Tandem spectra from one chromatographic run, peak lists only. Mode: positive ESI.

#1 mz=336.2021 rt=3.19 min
MZ|rel_int [%]
90.889|30
97.064|100
97.882|33
107.903|34
126.936|32
164.107|67
204.138|39
222.147|79
277.142|75
300.246|28
318.171|45
318.210|95
318.246|48
327.081|28

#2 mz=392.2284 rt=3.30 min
MZ|rel_int [%]
97.035|20
99.034|22
109.118|10
111.077|10
113.050|27
115.116|13
123.126|10
157.077|24
262.236|10
328.968|12
332.296|12
357.247|38
374.178|60
375.139|100

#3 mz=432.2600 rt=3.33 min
MZ|rel_int [%]
113.057|7
123.071|4
157.118|5
302.297|5
355.272|5
387.251|4
397.150|12
414.314|10
415.271|100

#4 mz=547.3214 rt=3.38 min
MZ|rel_int [%]
357.317|8
359.310|10
417.256|28
427.019|8
449.086|23
459.381|11
471.386|11
487.217|24
489.278|20
511.335|11
512.301|20
529.270|100
530.283|60
538.684|12

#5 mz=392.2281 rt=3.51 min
MZ|rel_int [%]
97.085|21
111.142|13
113.021|32
115.153|14
123.147|10
127.149|11
140.973|10
157.037|27
262.302|12
341.129|12
356.275|15
357.151|39
374.360|78
375.176|100

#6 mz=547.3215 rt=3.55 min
MZ|rel_int [%]
417.300|18
429.336|4
449.137|5
459.287|8
485.460|5
487.374|9
489.297|11
503.358|4
511.337|5
512.309|12
528.692|10
529.393|40
530.411|30
547.315|100

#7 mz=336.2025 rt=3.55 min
MZ|rel_int [%]
92.095|37
97.064|83
99.044|52
115.075|65
123.079|53
146.087|42
164.107|71
177.221|43
207.065|42
210.254|45
270.315|40
318.209|100

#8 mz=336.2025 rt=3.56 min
MZ|rel_int [%]
97.088|12
111.152|12
113.076|11
115.109|18
137.152|10
164.172|10
206.227|9
248.223|13
276.252|16
290.225|12
300.284|10
301.163|16
318.226|100
319.146|57

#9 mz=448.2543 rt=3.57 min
MZ|rel_int [%]
97.074|12
98.986|18
113.080|14
115.132|13
123.022|15
157.105|13
169.071|27
204.090|13
318.153|35
385.092|13
403.251|13
413.256|32
430.304|30
431.169|100

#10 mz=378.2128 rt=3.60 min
MZ|rel_int [%]
95.102|20
97.116|70
99.134|67
109.088|17
111.101|27
113.049|31
115.155|53
123.059|22
141.128|22
157.116|44
248.154|36
343.242|20
360.243|100
361.250|94

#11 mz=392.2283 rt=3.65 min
MZ|rel_int [%]
97.104|19
99.063|33
101.056|12
113.114|38
115.089|18
157.034|21
169.173|14
262.264|15
329.283|17
332.171|17
341.211|13
356.259|12
357.247|45
375.242|100

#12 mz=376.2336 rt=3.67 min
MZ|rel_int [%]
99.075|29
111.106|8
113.107|13
123.065|9
141.129|7
157.040|46
169.161|9
171.111|6
299.034|8
316.392|6
331.202|5
341.232|38
358.398|23
359.188|100

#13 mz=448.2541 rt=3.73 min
MZ|rel_int [%]
97.103|14
99.039|19
109.082|12
113.100|12
115.129|12
123.097|11
157.077|16
169.085|23
318.255|28
371.242|18
413.285|33
429.489|11
430.348|29
431.276|100

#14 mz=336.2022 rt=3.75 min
MZ|rel_int [%]
99.136|7
111.144|6
113.124|7
115.068|12
137.169|8
179.182|5
221.975|8
248.239|10
276.180|8
278.140|10
290.118|10
300.927|20
318.198|100
319.180|36

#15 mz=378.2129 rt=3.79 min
MZ|rel_int [%]
97.119|38
99.035|42
113.020|46
115.122|39
123.078|34
141.166|17
155.166|22
157.030|47
169.132|15
248.255|38
318.227|16
343.248|29
360.246|76
361.176|100

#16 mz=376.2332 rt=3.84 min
MZ|rel_int [%]
97.097|7
99.036|37
111.088|5
113.133|8
114.989|6
123.126|7
141.161|8
157.041|50
299.094|6
301.215|6
331.308|5
341.115|36
358.231|22
359.135|100

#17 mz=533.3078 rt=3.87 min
MZ|rel_int [%]
343.258|7
403.143|21
435.256|8
445.404|7
457.392|7
473.133|22
473.903|7
475.107|15
497.665|10
498.361|11
515.219|65
516.188|36
524.747|37
533.309|100

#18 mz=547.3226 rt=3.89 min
MZ|rel_int [%]
361.178|8
417.398|40
449.244|11
459.211|15
470.282|10
487.246|23
489.294|24
503.243|11
511.442|12
512.305|17
528.717|31
529.434|100
530.355|59
538.869|10

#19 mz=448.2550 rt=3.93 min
MZ|rel_int [%]
97.115|15
99.001|20
113.120|14
115.130|22
123.095|17
141.050|16
157.024|24
169.043|32
318.152|46
371.214|14
413.205|34
429.438|15
430.427|52
431.198|100

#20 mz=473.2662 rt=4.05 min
MZ|rel_int [%]
123.072|10
255.135|10
269.171|10
283.158|9
343.143|19
385.241|11
413.267|11
415.282|14
427.305|14
437.290|25
438.299|16
454.311|13
455.275|100
456.249|60

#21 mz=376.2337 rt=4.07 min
MZ|rel_int [%]
97.072|12
99.012|35
111.056|6
113.118|14
115.058|6
123.045|9
157.162|54
169.051|11
246.268|6
316.276|7
331.273|6
341.181|35
358.322|26
359.166|100

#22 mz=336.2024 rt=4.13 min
MZ|rel_int [%]
97.115|6
101.137|4
113.104|3
115.144|5
123.123|3
206.137|3
222.112|5
276.252|4
278.218|6
290.199|3
300.310|8
318.179|44
319.206|23
336.205|100

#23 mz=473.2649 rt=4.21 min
MZ|rel_int [%]
211.200|11
241.161|17
255.261|10
267.191|15
269.153|14
283.141|11
343.176|20
385.269|39
412.967|24
427.334|14
438.295|23
454.687|14
455.363|100
456.195|82

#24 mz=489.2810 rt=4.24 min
MZ|rel_int [%]
269.024|9
359.338|12
387.074|8
401.230|11
412.341|9
415.384|10
429.243|17
431.166|10
443.273|12
453.417|12
454.316|12
471.329|100
472.300|60
480.838|50

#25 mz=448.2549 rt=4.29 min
MZ|rel_int [%]
97.067|13
99.090|14
109.070|15
113.018|13
115.082|18
123.027|17
157.065|12
169.021|34
318.191|31
392.095|23
413.061|30
430.384|34
431.186|100
448.254|39

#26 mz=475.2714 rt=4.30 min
MZ|rel_int [%]
113.089|6
123.099|8
157.090|8
215.081|5
232.222|5
346.333|10
399.244|8
401.327|6
416.348|5
431.345|6
441.234|18
457.474|5
458.348|13
459.275|100

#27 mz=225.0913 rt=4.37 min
MZ|rel_int [%]
165.100|33
179.081|8
197.068|100
207.099|24

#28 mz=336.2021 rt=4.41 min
MZ|rel_int [%]
115.107|11
164.113|10
222.199|16
248.308|8
273.262|8
276.231|20
277.165|9
278.159|13
290.254|15
294.283|9
300.346|16
301.298|9
318.197|100
319.125|51

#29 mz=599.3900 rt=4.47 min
MZ|rel_int [%]
184.148|43
216.099|76
298.162|100
302.171|27
385.246|40
411.158|5
416.164|16
459.216|7
467.337|45
469.256|8
499.306|68
581.298|16
582.391|6
590.833|8

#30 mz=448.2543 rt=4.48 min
MZ|rel_int [%]
97.096|12
115.082|24
123.073|17
157.015|18
169.090|29
204.201|13
318.205|42
371.338|14
392.145|31
403.284|14
413.097|41
429.356|11
430.333|36
431.226|100

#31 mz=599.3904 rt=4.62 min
MZ|rel_int [%]
184.152|54
216.092|20
298.169|100
302.249|8
385.213|17
467.357|14
469.286|12
499.391|35
539.306|6
541.353|5
581.271|15
582.439|10
590.925|7

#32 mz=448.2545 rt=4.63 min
MZ|rel_int [%]
97.134|12
99.031|16
109.126|12
113.061|12
115.119|15
123.138|16
157.043|14
169.110|27
318.214|40
371.240|11
413.293|19
429.452|17
430.420|44
431.205|100

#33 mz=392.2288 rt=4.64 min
MZ|rel_int [%]
97.078|24
99.092|33
101.070|12
113.142|29
115.134|14
123.072|16
157.180|25
169.106|11
329.318|10
332.295|15
341.301|19
357.286|36
374.286|79
375.184|100

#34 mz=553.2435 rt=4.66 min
MZ|rel_int [%]
267.103|7
307.232|7
309.207|10
323.133|10
365.267|7
423.072|19
439.232|7
465.281|12
479.283|8
493.282|15
495.244|100
534.439|10
535.314|40
536.368|8

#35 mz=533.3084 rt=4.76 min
MZ|rel_int [%]
329.181|4
403.219|19
435.148|7
445.369|5
473.298|15
475.106|8
487.294|5
497.305|7
498.299|12
514.653|5
515.318|44
516.353|23
524.880|23
533.305|100

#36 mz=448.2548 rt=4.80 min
MZ|rel_int [%]
97.061|14
99.094|15
109.114|14
113.056|16
115.025|18
123.095|13
141.115|14
157.128|13
169.053|26
318.213|37
413.352|25
429.387|15
430.356|40
431.229|100

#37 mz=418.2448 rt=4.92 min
MZ|rel_int [%]
123.153|6
197.122|9
275.177|7
331.307|6
345.185|6
359.254|20
361.199|8
363.185|7
373.248|11
377.373|6
383.259|10
384.204|10
401.230|100
402.273|34

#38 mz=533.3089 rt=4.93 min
MZ|rel_int [%]
403.229|28
445.319|9
471.357|10
473.325|28
474.688|10
475.360|24
487.232|11
488.410|14
489.429|15
497.354|19
498.357|14
515.240|100
516.338|52
524.766|63

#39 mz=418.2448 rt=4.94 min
MZ|rel_int [%]
97.136|8
99.055|15
113.104|7
123.086|9
157.127|17
341.159|19
358.369|5
373.231|9
382.701|6
383.327|19
399.442|6
400.296|23
401.193|100
418.247|33

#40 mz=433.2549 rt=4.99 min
MZ|rel_int [%]
97.121|13
99.090|22
111.149|9
113.138|14
115.155|10
123.127|14
141.135|12
157.161|15
169.098|11
304.281|15
383.228|11
398.158|9
399.213|28
417.258|100

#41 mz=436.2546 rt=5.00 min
MZ|rel_int [%]
97.097|22
99.009|34
111.056|15
113.122|19
123.061|25
157.114|27
306.230|12
373.247|13
376.249|17
377.243|12
401.254|19
417.371|27
418.321|100
419.305|62

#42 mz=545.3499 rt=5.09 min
MZ|rel_int [%]
283.053|13
359.291|12
415.382|17
447.242|12
457.356|18
469.396|10
481.391|13
485.170|19
487.317|22
509.354|17
510.338|29
526.679|22
527.397|100
528.367|69

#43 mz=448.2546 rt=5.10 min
MZ|rel_int [%]
97.088|13
99.110|17
115.135|16
123.050|14
141.166|11
156.924|15
169.047|26
318.256|27
371.174|13
388.301|14
413.285|25
429.478|25
430.354|48
431.268|100

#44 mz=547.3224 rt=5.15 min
MZ|rel_int [%]
417.273|49
449.283|11
459.389|27
473.516|10
487.280|35
489.320|21
501.561|12
503.284|19
511.321|11
512.261|23
528.715|21
529.449|100
530.359|83
539.161|10

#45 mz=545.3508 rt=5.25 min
MZ|rel_int [%]
267.055|12
328.062|17
415.259|41
447.148|16
457.381|16
485.271|26
487.316|17
499.398|17
501.406|19
509.435|21
510.264|23
526.686|18
527.465|100
528.399|70

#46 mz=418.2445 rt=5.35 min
MZ|rel_int [%]
97.123|7
99.035|16
111.059|7
113.125|8
115.141|5
123.050|7
156.924|11
169.175|6
341.202|15
358.327|5
373.271|7
383.211|23
400.299|22
401.212|100

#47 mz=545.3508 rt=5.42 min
MZ|rel_int [%]
229.077|7
313.191|7
415.331|16
425.181|6
457.471|6
469.298|12
484.586|7
485.210|8
487.266|18
510.363|8
527.277|41
528.373|22
536.643|8
545.349|100

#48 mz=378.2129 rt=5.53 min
MZ|rel_int [%]
97.096|57
99.094|47
101.120|46
111.065|36
113.081|40
115.087|60
123.139|35
141.072|30
142.099|20
157.157|31
248.245|40
343.076|23
360.343|100
361.223|72

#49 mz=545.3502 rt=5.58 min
MZ|rel_int [%]
255.229|13
344.722|14
355.356|20
359.423|16
415.265|41
445.363|13
457.157|23
483.424|19
485.157|13
487.279|14
509.322|15
510.308|28
527.361|100
528.374|73

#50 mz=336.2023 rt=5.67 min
MZ|rel_int [%]
101.104|7
111.108|7
113.119|6
162.153|5
164.119|9
206.192|6
222.236|16
248.250|11
276.040|15
278.259|10
300.132|10
301.208|11
318.236|100
319.266|44

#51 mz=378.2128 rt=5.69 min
MZ|rel_int [%]
85.106|17
97.135|59
99.070|75
111.140|31
113.052|45
115.129|68
123.107|39
141.129|47
142.145|18
157.110|37
248.248|40
320.297|19
360.171|100
361.150|81

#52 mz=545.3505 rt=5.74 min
MZ|rel_int [%]
147.139|6
267.151|10
355.259|11
359.259|9
369.162|9
415.264|10
457.268|7
482.042|6
485.326|12
487.317|12
510.351|16
527.263|40
528.342|30
545.343|100

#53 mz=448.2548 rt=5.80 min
MZ|rel_int [%]
97.096|13
99.023|20
109.099|14
113.086|17
115.149|15
141.061|15
157.136|19
169.036|25
318.195|37
403.332|17
413.309|26
429.386|20
430.326|64
431.223|100

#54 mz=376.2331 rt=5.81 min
MZ|rel_int [%]
99.050|27
109.076|6
113.140|7
115.088|6
123.132|5
141.132|5
157.089|40
169.140|5
299.211|5
316.089|5
319.167|30
320.146|100
341.194|31
359.201|85

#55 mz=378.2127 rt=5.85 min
MZ|rel_int [%]
99.081|41
101.026|18
113.054|32
115.142|54
123.049|29
141.049|35
142.073|17
157.168|28
248.127|27
318.204|19
332.397|22
343.250|26
360.223|100
361.144|75

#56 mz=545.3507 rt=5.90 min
MZ|rel_int [%]
269.115|6
299.125|8
355.289|8
415.285|12
443.304|6
468.413|6
471.438|7
485.333|18
487.368|14
501.274|7
509.209|9
510.431|35
527.284|100
528.362|44

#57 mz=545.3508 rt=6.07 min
MZ|rel_int [%]
170.921|15
269.262|18
271.991|20
341.130|10
355.194|10
403.486|9
457.300|10
468.230|9
471.318|12
486.381|11
526.340|15
527.383|100
528.373|37
536.099|12

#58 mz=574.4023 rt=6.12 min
MZ|rel_int [%]
289.216|5
307.262|6
331.318|5
444.276|7
497.225|11
499.036|5
514.318|7
515.261|5
516.422|8
521.382|7
528.416|6
539.399|45
556.360|33
557.387|100

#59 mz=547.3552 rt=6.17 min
MZ|rel_int [%]
417.222|21
447.323|13
459.443|14
473.340|10
485.381|9
487.317|34
489.355|14
503.442|15
511.501|12
512.281|17
528.695|30
529.390|100
530.305|87
538.357|12

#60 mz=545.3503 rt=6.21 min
MZ|rel_int [%]
339.196|11
355.223|18
387.345|10
391.411|12
415.222|21
433.283|10
441.259|11
457.429|23
487.387|28
499.409|21
509.564|12
510.380|14
527.370|100
528.368|50

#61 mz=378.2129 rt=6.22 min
MZ|rel_int [%]
97.136|38
99.074|58
101.061|23
111.104|23
113.147|27
115.103|44
123.159|30
137.159|20
141.181|28
157.131|43
248.120|48
318.271|16
360.254|100
361.209|62

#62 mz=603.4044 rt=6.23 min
MZ|rel_int [%]
543.491|4
545.335|100
585.403|10
586.324|6

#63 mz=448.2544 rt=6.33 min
MZ|rel_int [%]
109.037|13
113.050|15
123.120|13
141.101|18
157.098|17
169.070|27
318.244|34
392.201|12
403.317|19
412.389|15
413.348|26
429.414|33
430.400|75
431.244|100

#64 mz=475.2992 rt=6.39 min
MZ|rel_int [%]
113.116|5
123.070|6
157.061|5
335.270|29
346.280|7
416.224|5
419.300|8
420.259|39
439.398|6
440.357|5
441.219|10
457.422|21
458.317|100
459.270|56

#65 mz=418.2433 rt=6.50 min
MZ|rel_int [%]
275.109|4
331.262|10
359.240|11
361.313|4
363.167|28
373.325|8
377.342|5
383.402|20
384.334|5
401.333|100
402.271|17

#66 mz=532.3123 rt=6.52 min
MZ|rel_int [%]
403.288|16
433.302|11
445.362|14
471.524|11
473.244|39
474.320|15
475.328|18
477.241|12
489.462|15
497.336|15
498.273|13
515.453|100
516.318|40
524.789|41

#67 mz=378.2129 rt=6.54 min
MZ|rel_int [%]
85.098|17
97.109|19
99.049|47
101.127|20
111.050|25
114.997|37
123.104|16
141.127|25
157.079|30
231.064|14
248.210|27
311.176|14
360.208|100
361.264|57

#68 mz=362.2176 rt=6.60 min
MZ|rel_int [%]
97.024|18
99.015|16
101.073|10
113.099|15
115.104|9
123.082|10
156.996|13
181.184|7
232.247|6
327.203|9
343.273|7
344.251|25
345.167|99
362.221|100

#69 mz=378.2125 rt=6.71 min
MZ|rel_int [%]
97.102|30
99.047|32
101.135|13
111.087|17
113.095|29
115.151|26
123.065|24
141.032|17
155.121|14
156.999|25
248.113|21
343.189|11
360.231|100
361.174|48

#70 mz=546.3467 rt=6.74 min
MZ|rel_int [%]
184.079|29
185.070|10
527.448|79
528.386|100
529.388|16

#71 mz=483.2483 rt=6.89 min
MZ|rel_int [%]
104.107|39
146.982|25
184.074|100
185.077|7
337.274|14
464.314|8
483.249|81

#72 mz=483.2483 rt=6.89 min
MZ|rel_int [%]
104.106|13
146.975|4
184.085|34
359.316|4
464.396|100
465.370|53

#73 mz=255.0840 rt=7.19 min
MZ|rel_int [%]
123.117|7
167.163|12
181.170|6
195.099|58
197.142|10
209.071|22
213.109|16
219.052|25
227.111|7
236.274|8
237.143|100

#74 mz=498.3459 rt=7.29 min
MZ|rel_int [%]
184.075|86
185.084|36
186.066|20
478.438|4
479.370|50
480.391|100

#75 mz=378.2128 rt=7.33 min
MZ|rel_int [%]
97.111|35
99.107|48
101.136|20
109.087|15
111.060|18
113.046|31
114.964|43
141.144|36
157.161|26
248.206|31
318.372|15
343.182|18
360.307|100
361.241|70

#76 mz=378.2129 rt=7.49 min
MZ|rel_int [%]
97.069|33
99.001|39
111.116|35
113.151|18
115.103|27
123.060|14
141.028|14
157.108|36
248.067|30
321.002|32
322.013|100
343.223|22
360.221|73
361.174|42

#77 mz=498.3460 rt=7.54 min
MZ|rel_int [%]
104.127|8
184.079|29
185.092|10
479.440|100
480.378|54

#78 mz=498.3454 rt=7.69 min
MZ|rel_int [%]
104.070|9
184.070|25
185.058|11
186.068|6
478.383|5
479.408|56
480.344|100

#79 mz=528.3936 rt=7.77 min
MZ|rel_int [%]
184.050|45
510.412|100
511.406|100

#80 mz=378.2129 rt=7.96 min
MZ|rel_int [%]
97.127|31
99.067|66
101.131|23
111.125|24
113.056|40
115.109|29
123.140|31
141.141|34
157.074|46
248.203|43
343.245|22
359.717|27
360.336|100
361.195|74

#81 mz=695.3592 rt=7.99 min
MZ|rel_int [%]
321.187|29
365.355|32
451.273|45
565.345|85
607.536|41
619.447|46
621.432|33
635.416|42
637.467|40
651.524|32
662.853|36
677.422|100
678.422|84
686.834|98

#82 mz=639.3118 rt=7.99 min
MZ|rel_int [%]
337.024|4
338.027|5
393.087|5
394.090|10
395.092|10
526.185|17
527.187|36
582.247|21
583.250|100
639.313|13

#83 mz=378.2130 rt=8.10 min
MZ|rel_int [%]
97.033|24
98.981|41
111.066|14
113.122|17
115.099|27
123.105|21
141.105|19
155.193|12
157.063|32
248.207|18
318.203|13
343.335|17
360.376|100
361.227|52

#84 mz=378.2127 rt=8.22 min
MZ|rel_int [%]
97.070|52
99.067|50
101.103|30
111.121|28
113.078|38
115.149|45
123.122|28
141.111|32
157.007|37
248.217|35
319.270|22
343.300|20
360.240|100
361.266|75

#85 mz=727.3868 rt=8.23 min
MZ|rel_int [%]
123.042|5
195.099|5
369.183|10
557.203|5
613.269|42
669.331|100
727.381|26

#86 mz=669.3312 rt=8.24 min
MZ|rel_int [%]
181.026|22
245.094|8
283.110|13
313.121|33
369.183|100
370.187|8
501.145|4
557.208|52
558.210|6
613.270|78
614.274|11
669.332|30

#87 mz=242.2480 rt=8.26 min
MZ|rel_int [%]
241.157|1
241.196|1
241.236|1
242.028|1
242.083|1
242.122|11
242.163|1
242.185|1
242.208|1
242.248|100
242.284|11

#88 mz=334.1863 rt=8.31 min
MZ|rel_int [%]
97.107|26
99.053|21
101.119|18
115.135|25
149.190|15
157.067|13
167.140|19
169.145|23
171.070|18
215.188|22
257.282|13
299.193|21
316.153|61
317.117|100

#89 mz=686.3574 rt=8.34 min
MZ|rel_int [%]
431.082|5
556.311|8
598.412|4
626.297|11
627.325|9
628.335|9
651.438|16
667.427|4
668.462|26
669.415|100

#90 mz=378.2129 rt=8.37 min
MZ|rel_int [%]
115.027|5
123.039|5
157.052|5
248.212|6
318.251|31
319.215|100
320.246|7
360.245|17
361.098|13

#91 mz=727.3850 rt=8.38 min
MZ|rel_int [%]
481.217|4
597.291|7
669.368|100
709.507|9

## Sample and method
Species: Homo sapiens
Acquired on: LTQ Velos ETD
Method: LC-MS/MS lipidomics positive mode
Clinical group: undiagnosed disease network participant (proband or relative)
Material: blood plasma
Data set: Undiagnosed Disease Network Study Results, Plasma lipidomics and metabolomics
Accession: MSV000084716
